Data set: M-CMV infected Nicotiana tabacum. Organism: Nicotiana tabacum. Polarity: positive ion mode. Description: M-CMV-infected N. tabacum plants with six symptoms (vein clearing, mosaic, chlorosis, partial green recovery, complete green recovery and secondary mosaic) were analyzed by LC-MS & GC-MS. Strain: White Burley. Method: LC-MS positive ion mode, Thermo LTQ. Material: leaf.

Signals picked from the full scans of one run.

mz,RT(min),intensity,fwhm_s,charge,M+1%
844.6,6.20,1.3e4,19,-,-
624.1,6.21,6.6e4,3,-,-
762.5,6.21,3.7e4,3,1,62
804.9,6.21,2.9e4,4,-,-
630.4,6.21,2.2e4,7,-,-
824.7,6.21,2.1e4,16,1,75
651.7,6.21,1.8e4,4,-,-
789.8,6.21,1.8e4,8,-,-
960.9,6.21,1.5e4,5,-,-
955.8,6.21,1.5e4,5,-,-
799.5,6.21,5.0e4,5,-,-
593.6,6.21,4.5e4,5,-,-
911.8,6.21,3.0e4,4,1,53
790.7,6.21,2.5e4,5,-,-
286.8,6.21,1.5e4,8,-,-
807.8,6.21,1.5e4,5,-,-
793.4,6.21,1.3e4,5,-,-
600.7,6.22,5.2e4,3,-,-
800.4,6.22,4.8e4,4,-,-
784.5,6.22,3.6e4,5,1,62
766.0,6.22,3.4e4,8,-,-
931.7,6.22,3.2e4,7,-,-
652.4,6.22,3.0e4,4,-,-
710.7,6.22,2.4e4,7,1,42
926.5,6.22,2.1e4,4,1,88
902.5,6.22,2.1e4,5,-,-
899.9,6.22,1.5e4,5,-,-
845.6,6.22,1.4e4,6,-,-
397.4,6.22,1.4e4,4,-,-
239.2,6.22,1.4e4,13,-,-
599.7,6.23,5.6e4,4,-,-
850.7,6.23,3.6e4,9,-,-
878.9,6.23,3.6e4,3,-,-
429.5,6.23,3.1e4,3,-,-
728.3,6.23,1.9e4,6,-,-
950.7,6.23,1.7e4,5,-,-
836.5,6.23,1.7e4,4,-,-
953.0,6.23,1.4e4,4,1,77
764.6,6.23,1.3e4,4,-,-
747.8,6.24,5.5e4,3,1,47
